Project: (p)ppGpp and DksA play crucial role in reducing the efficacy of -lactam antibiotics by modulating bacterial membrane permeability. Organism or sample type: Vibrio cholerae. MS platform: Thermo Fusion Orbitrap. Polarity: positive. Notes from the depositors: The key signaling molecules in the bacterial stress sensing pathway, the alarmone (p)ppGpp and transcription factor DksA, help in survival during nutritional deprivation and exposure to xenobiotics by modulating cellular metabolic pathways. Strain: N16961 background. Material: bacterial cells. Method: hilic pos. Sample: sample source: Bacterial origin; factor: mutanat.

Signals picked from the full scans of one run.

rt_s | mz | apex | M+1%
340 | 174.149 | 1.4e4 | -
340 | 142.086 | 1.2e4 | -
340 | 145.134 | 7.4e3 | -
342 | 165.051 | 6.6e4 | 8
342 | 146.165 | 2.9e4 | -
342 | 314.988 | 1.5e4 | -
342 | 220.064 | 1.2e4 | -
342 | 79.990 | 1.0e4 | -
342 | 921.509 | 9.0e3 | -
342 | 213.934 | 8.2e3 | -
342 | 186.149 | 7.7e3 | -
342 | 136.105 | 6.2e3 | -
344 | 158.012 | 7.2e4 | -
344 | 218.943 | 5.3e4 | -
344 | 114.894 | 4.2e4 | -
344 | 86.097 | 3.9e4 | -
344 | 228.171 | 3.3e4 | -
344 | 98.975 | 2.1e4 | -
344 | 213.207 | 1.8e4 | -
344 | 104.992 | 1.3e4 | -
344 | 242.795 | 1.3e4 | -
344 | 166.134 | 1.3e4 | -
344 | 244.792 | 1.1e4 | -
344 | 184.045 | 1.0e4 | -
344 | 246.841 | 9.6e3 | -
344 | 141.164 | 9.5e3 | -
344 | 224.793 | 8.9e3 | -
344 | 345.269 | 8.6e3 | -
344 | 185.021 | 8.1e3 | -
344 | 283.225 | 8.0e3 | -
344 | 302.751 | 7.7e3 | -
344 | 143.995 | 7.4e3 | -
344 | 254.930 | 7.3e3 | -
344 | 292.886 | 7.1e3 | -
344 | 309.247 | 7.0e3 | -
344 | 202.969 | 6.6e3 | -
344 | 396.703 | 6.4e3 | -
344 | 298.726 | 6.1e3 | -
344 | 144.927 | 5.9e3 | -
344 | 392.906 | 5.9e3 | -
344 | 357.240 | 5.8e3 | -
344 | 289.237 | 5.5e3 | -
344 | 376.684 | 5.5e3 | -
344 | 264.181 | 5.4e3 | -
346 | 174.160 | 5.7e4 | -
346 | 196.952 | 3.9e4 | -
346 | 294.929 | 3.6e4 | -
346 | 122.925 | 2.5e4 | -
346 | 178.873 | 1.6e4 | -
346 | 504.266 | 1.3e4 | -
346 | 199.039 | 1.3e4 | -
346 | 278.956 | 1.2e4 | -
346 | 189.890 | 1.1e4 | -
346 | 124.024 | 1.1e4 | -
346 | 199.192 | 1.1e4 | -
346 | 220.902 | 1.0e4 | -
346 | 318.725 | 9.4e3 | -
346 | 631.330 | 9.1e3 | -
346 | 169.037 | 8.6e3 | -
346 | 166.052 | 8.6e3 | -
346 | 222.796 | 7.9e3 | -
346 | 316.727 | 7.7e3 | -
346 | 145.097 | 7.7e3 | -
346 | 270.885 | 7.7e3 | -
346 | 300.753 | 7.5e3 | -
346 | 175.108 | 7.2e3 | -
346 | 170.160 | 6.3e3 | -
346 | 324.741 | 5.7e3 | -
346 | 158.997 | 5.6e3 | -
346 | 89.060 | 5.1e3 | -
348 | 176.875 | 7.0e4 | -
348 | 96.922 | 2.1e4 | -
348 | 206.048 | 2.0e4 | -
348 | 142.035 | 1.8e4 | -
348 | 227.223 | 1.5e4 | -
348 | 278.952 | 1.0e4 | -
348 | 316.920 | 8.7e3 | -
348 | 460.240 | 6.8e3 | -
348 | 299.014 | 6.4e3 | -
348 | 322.770 | 6.2e3 | -
348 | 271.806 | 6.1e3 | -
348 | 604.468 | 5.7e3 | -
348 | 534.277 | 5.5e3 | -
348 | 320.773 | 5.2e3 | -
349 | 200.023 | 7.8e4 | 7
349 | 536.166 | 1.9e4 | -
349 | 199.001 | 1.2e4 | -
349 | 332.894 | 9.6e3 | -
349 | 220.941 | 8.9e3 | -
349 | 265.983 | 8.6e3 | -
349 | 226.821 | 8.4e3 | -
349 | 116.107 | 8.4e3 | -
349 | 463.240 | 7.9e3 | -
349 | 243.134 | 7.8e3 | -
349 | 132.150 | 5.8e3 | -
349 | 296.928 | 5.6e3 | -
349 | 228.818 | 5.4e3 | -
351 | 141.114 | 7.2e4 | -
351 | 251.967 | 3.9e4 | -
351 | 274.105 | 3.3e4 | -
351 | 160.901 | 3.3e4 | -
351 | 120.966 | 2.6e4 | -
351 | 294.202 | 2.2e4 | -
351 | 289.923 | 1.3e4 | -
351 | 332.182 | 1.2e4 | -
351 | 129.139 | 1.1e4 | -
351 | 362.192 | 9.4e3 | -
351 | 429.234 | 7.3e3 | -
351 | 112.979 | 7.0e3 | -
351 | 170.129 | 6.3e3 | -
351 | 221.138 | 5.3e3 | -
351 | 323.099 | 5.2e3 | -
353 | 94.930 | 4.5e4 | -
353 | 473.265 | 4.3e4 | 38
353 | 319.030 | 2.4e4 | -
353 | 618.310 | 2.4e4 | -
353 | 130.098 | 1.7e4 | -
353 | 207.098 | 1.6e4 | -
353 | 277.265 | 1.6e4 | -
353 | 303.166 | 1.1e4 | -
353 | 78.956 | 8.2e3 | -
353 | 474.256 | 7.0e3 | -
353 | 96.928 | 6.8e3 | -
353 | 226.180 | 5.5e3 | -
353 | 131.118 | 5.5e3 | -
355 | 335.004 | 7.2e4 | -
355 | 223.119 | 2.9e4 | -
355 | 372.960 | 2.7e4 | -
355 | 297.048 | 1.4e4 | -
355 | 222.112 | 9.3e3 | -
355 | 304.150 | 8.6e3 | -
355 | 162.900 | 6.9e3 | -
355 | 490.251 | 5.7e3 | -
355 | 168.862 | 5.4e3 | -
356 | 299.100 | 2.7e4 | -
356 | 306.855 | 2.5e4 | -
356 | 318.166 | 2.3e4 | -
356 | 824.120 | 2.1e4 | -
356 | 348.177 | 1.7e4 | -
356 | 337.056 | 1.7e4 | -
356 | 708.331 | 1.5e4 | -
356 | 398.759 | 1.5e4 | -
356 | 382.785 | 1.5e4 | -
356 | 218.114 | 1.4e4 | -
356 | 380.788 | 1.4e4 | -
356 | 494.272 | 1.4e4 | -
356 | 237.004 | 1.3e4 | -
356 | 472.692 | 7.4e3 | -
356 | 229.118 | 7.1e3 | -
358 | 248.896 | 7.3e4 | -
358 | 139.098 | 6.7e4 | -
358 | 355.011 | 6.4e4 | -
358 | 194.967 | 5.5e4 | -
358 | 232.923 | 4.3e4 | -
358 | 322.829 | 4.2e4 | -
358 | 344.091 | 3.3e4 | -
358 | 404.900 | 3.3e4 | -
358 | 357.008 | 3.3e4 | 17
358 | 420.874 | 3.2e4 | -
358 | 806.079 | 3.0e4 | -
358 | 284.873 | 2.6e4 | -
358 | 281.978 | 2.6e4 | -
358 | 256.082 | 2.3e4 | -
358 | 324.826 | 2.3e4 | -
358 | 272.088 | 2.1e4 | -
358 | 392.968 | 1.9e4 | -
358 | 396.762 | 1.9e4 | -
358 | 212.939 | 1.7e4 | -
358 | 308.853 | 1.6e4 | -
358 | 163.071 | 1.4e4 | -
358 | 286.871 | 1.4e4 | -
358 | 250.895 | 1.3e4 | -
358 | 268.899 | 1.2e4 | -
358 | 285.048 | 9.4e3 | -
358 | 292.220 | 8.8e3 | -
358 | 99.081 | 8.2e3 | -
358 | 160.060 | 7.8e3 | -
358 | 270.953 | 7.4e3 | -
360 | 250.092 | 3.8e4 | -
360 | 702.092 | 3.6e4 | -
360 | 193.082 | 3.3e4 | -
360 | 117.102 | 1.7e4 | -
360 | 100.076 | 6.6e3 | -
360 | 446.225 | 6.6e3 | -
362 | 756.022 | 7.0e4 | -
362 | 923.712 | 5.1e4 | -
362 | 923.461 | 3.4e4 | 105
362 | 719.310 | 3.4e4 | -
362 | 261.928 | 3.2e4 | -
362 | 220.082 | 2.9e4 | -
362 | 598.035 | 2.8e4 | -
362 | 423.235 | 2.7e4 | -
362 | 422.106 | 2.7e4 | -
362 | 924.213 | 2.3e4 | -
362 | 675.330 | 1.9e4 | -
362 | 923.210 | 1.8e4 | -
362 | 380.112 | 1.7e4 | -
362 | 267.134 | 1.5e4 | -
362 | 358.197 | 1.2e4 | -
362 | 334.161 | 1.1e4 | -
